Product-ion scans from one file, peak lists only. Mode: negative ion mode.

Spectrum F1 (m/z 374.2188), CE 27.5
59.014 62
61.988 999
217.003 57

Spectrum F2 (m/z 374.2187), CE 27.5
59.014 176
61.988 999

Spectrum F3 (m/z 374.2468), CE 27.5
59.014 174
61.988 999
174.993 53
217.003 175

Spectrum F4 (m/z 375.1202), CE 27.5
61.988 999

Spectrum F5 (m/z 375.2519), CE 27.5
59.014 210
279.234 78
293.249 999
375.252 203

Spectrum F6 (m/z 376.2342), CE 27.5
61.988 999

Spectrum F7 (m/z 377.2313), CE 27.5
59.014 341
183.139 42
195.139 195
277.217 201
295.228 999
377.231 326

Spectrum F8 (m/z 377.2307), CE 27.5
75.009 36
79.957 36
141.128 106
155.144 40
249.222 113
295.228 999
377.233 86

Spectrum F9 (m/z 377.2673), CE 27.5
59.014 202
279.233 41
295.264 999
377.268 241

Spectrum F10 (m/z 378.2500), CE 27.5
61.988 999

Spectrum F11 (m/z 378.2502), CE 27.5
61.988 999

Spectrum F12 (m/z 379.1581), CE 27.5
99.926 637
100.934 77
115.921 280
116.928 999
379.158 564

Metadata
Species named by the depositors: Zea mays
Instrument: Q Exactive
Data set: Reference metabolome of Zea mays, several tissues, redundant spectra removed
